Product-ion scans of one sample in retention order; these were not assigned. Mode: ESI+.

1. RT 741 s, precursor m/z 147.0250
strong (>30%): 99.003 106.005 124.015
medium (5-30%): 60.987 62.929 62.982 64.928 64.978 78.997 80.993 82.988 90.988 92.983 97.008 100.999 104.009 118.995 122.020 123.964 134.011 142.026
weak (<5%): 88.994 125.020

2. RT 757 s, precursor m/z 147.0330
strong (>30%): 106.005 124.015
medium (5-30%): 60.986 62.929 62.982 64.927 64.978 78.997 80.993 82.989 88.993 90.988 92.984 97.008 99.003 100.999 104.009 110.995 122.020 134.011 142.026
weak (<5%): 120.991 121.967

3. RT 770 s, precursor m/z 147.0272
strong (>30%): 99.004 124.015
medium (5-30%): 60.986 62.929 62.982 64.927 64.978 78.997 80.993 82.989 88.993 90.988 92.984 97.008 100.999 104.010 106.005 110.995 122.019 123.965 134.011 142.026

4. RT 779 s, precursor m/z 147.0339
strong (>30%): 80.992 100.999 124.015
medium (5-30%): 60.987 62.929 62.982 64.927 64.978 78.997 82.988 88.992 90.989 92.982 97.007 99.004 104.008 106.004 122.020 142.026

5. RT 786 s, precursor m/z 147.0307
strong (>30%): 106.005 124.015
medium (5-30%): 60.986 62.929 62.982 64.927 64.978 78.997 80.993 82.988 88.993 90.989 97.008 99.004 100.999 104.009 122.019 142.026
weak (<5%): 92.985 120.991 121.968 123.965 134.011

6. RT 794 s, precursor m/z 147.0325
strong (>30%): 80.993 124.015
medium (5-30%): 60.986 62.929 62.982 64.927 64.978 78.997 82.989 90.988 92.984 97.008 99.003 100.999 104.009 106.005 110.994 121.967 122.019 134.011 142.026

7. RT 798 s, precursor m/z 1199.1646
strong (>30%): 1199.171
medium (5-30%): 86.097 120.081 357.213 513.311 1190.166 1193.162 1193.491 1193.821

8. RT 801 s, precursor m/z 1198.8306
strong (>30%): 1198.836
medium (5-30%): 86.097 120.081 357.213 513.314 1189.828 1192.851 1193.162 1193.493 1193.824

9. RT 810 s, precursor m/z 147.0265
strong (>30%): 99.004 100.999 106.004 124.015
medium (5-30%): 60.987 62.929 62.982 64.927 64.978 78.997 80.993 82.988 88.993 90.988 92.985 97.007 104.009 110.994 122.020 142.025

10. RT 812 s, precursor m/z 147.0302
strong (>30%): 106.004 124.015
medium (5-30%): 60.986 62.929 62.982 64.927 64.978 78.997 80.992 82.988 88.993 90.989 97.007 99.003 100.999 104.009 121.966 122.019 123.965 134.011 142.025
weak (<5%): 92.983 120.990

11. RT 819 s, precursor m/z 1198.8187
strong (>30%): 1198.833
medium (5-30%): 86.097 120.081 357.212 513.314 1193.161 1193.490 1193.826
weak (<5%): 1161.473 1189.507 1189.839 1190.495 1192.819

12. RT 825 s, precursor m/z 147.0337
strong (>30%): 80.993 106.005 124.015
medium (5-30%): 60.986 62.929 62.982 64.927 64.978 78.997 82.989 88.993 90.989 92.984 97.007 99.003 100.999 104.009 120.990 121.967 122.019 123.965 142.025
weak (<5%): 134.011

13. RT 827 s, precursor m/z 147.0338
strong (>30%): 80.993 106.005 124.016
medium (5-30%): 60.987 62.929 62.982 64.927 64.978 78.997 82.989 90.988 92.984 97.008 99.004 100.999 104.009 118.995 121.967 122.021 123.965 134.010 142.025

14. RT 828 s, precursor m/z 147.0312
strong (>30%): 80.993 124.015
medium (5-30%): 60.987 62.929 62.982 64.927 64.978 78.997 82.988 88.993 90.988 92.984 97.008 99.003 100.999 104.009 106.005 121.968 122.020 123.965 142.026
weak (<5%): 110.994 119.010

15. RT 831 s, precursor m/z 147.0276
strong (>30%): 80.993 99.003 106.004 124.016
medium (5-30%): 60.986 62.929 62.982 64.928 64.978 78.997 82.989 90.989 97.008 100.999 104.009 120.991 121.966 122.019 123.965 134.011 142.026

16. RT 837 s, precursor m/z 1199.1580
strong (>30%): 1199.169
medium (5-30%): 86.096 120.081 357.213 513.313 1190.165 1192.837 1193.154 1193.504

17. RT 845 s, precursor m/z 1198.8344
strong (>30%): 1198.835
medium (5-30%): 86.097 120.082 357.213 513.317 1193.150 1193.497 1193.825

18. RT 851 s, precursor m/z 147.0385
strong (>30%): 106.005 124.015
medium (5-30%): 60.987 62.929 62.982 64.927 64.978 78.997 80.993 82.989 88.993 90.988 92.984 97.007 99.004 100.999 104.009 120.991 121.967 122.019 123.964 142.026

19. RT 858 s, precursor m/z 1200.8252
strong (>30%): 1198.498 1198.836 1199.171
medium (5-30%): 86.096 120.081 357.211 513.313 1193.154 1200.830
weak (<5%): 1189.835 1193.475

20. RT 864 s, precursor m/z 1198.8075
strong (>30%): 86.097 120.081 357.212 513.313 514.317 1189.507 1192.842 1193.163 1193.485 1193.829 1194.153

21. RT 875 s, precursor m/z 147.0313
strong (>30%): 80.993 106.005 124.015
medium (5-30%): 60.986 62.929 62.982 64.927 64.978 78.997 82.989 88.992 90.988 97.008 99.004 100.999 120.991 121.966 122.019 123.965 142.027
weak (<5%): 92.984 119.009 134.010

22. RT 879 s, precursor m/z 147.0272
strong (>30%): 80.993 99.003 106.005 124.016
medium (5-30%): 60.986 62.929 62.982 64.927 64.978 78.997 82.988 90.989 97.009 100.999 120.991 121.967 122.020 123.964 134.011 142.026

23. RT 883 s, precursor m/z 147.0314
strong (>30%): 80.993 124.015
medium (5-30%): 60.987 62.929 62.982 64.927 64.978 78.997 82.988 88.993 90.989 92.983 97.008 99.003 100.999 104.009 106.005 120.989 121.967 122.019 123.965 134.011 142.026

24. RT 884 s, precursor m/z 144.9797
strong (>30%): 62.929 106.004 124.015
medium (5-30%): 60.986 62.982 64.927 64.978 78.997 80.993 82.988 90.988 92.984 97.008 99.003 100.999 104.009 119.009 121.967 122.019 123.964 131.962 142.026
weak (<5%): 88.993 134.011

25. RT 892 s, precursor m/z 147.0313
strong (>30%): 80.993 106.004 124.015
medium (5-30%): 60.987 62.929 62.982 64.927 64.978 78.997 82.989 88.992 90.988 92.984 97.008 99.004 100.999 104.010 121.966 122.019 123.965 142.026

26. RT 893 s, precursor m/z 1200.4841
strong (>30%): 1198.503 1198.835
medium (5-30%): 86.097 120.081 357.213 513.312 1189.849 1193.159 1193.491 1193.830
weak (<5%): 514.321 1161.144 1189.515 1190.171 1192.826 1194.160

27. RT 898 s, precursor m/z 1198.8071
strong (>30%): 86.096 120.080 357.212 513.313 514.319 1155.794 1189.508 1189.818 1190.169 1192.826 1193.172 1193.479 1193.504 1193.813 1194.166
medium (5-30%): 1190.842

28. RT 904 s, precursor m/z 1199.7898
strong (>30%): 86.097 120.081 357.214 513.316 1175.495 1189.502 1189.836 1190.166 1190.506 1193.168 1193.488 1193.834 1194.153

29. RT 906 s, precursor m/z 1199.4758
strong (>30%): 86.096 120.081 357.212 513.316 1189.838 1192.826 1193.151 1193.502 1193.821
medium (5-30%): 1155.480 1190.171

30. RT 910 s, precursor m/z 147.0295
strong (>30%): 106.005 124.015
medium (5-30%): 60.987 62.929 62.982 64.927 64.978 78.997 80.993 82.988 88.994 90.988 92.984 97.008 99.003 100.999 119.010 121.966 122.020 123.965 133.960 142.026

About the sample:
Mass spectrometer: impact II
This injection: method: reversed-phase, positive mode; run type: blank
Title: MetaboLights MTBLS1572 - GNPS Comparison of Full-Scan, Data-Dependent, and Data-Independent Acquisition Modes in Liquid Chromatography-Mass Spectrometry Based Untargeted Metabolomics.
MassIVE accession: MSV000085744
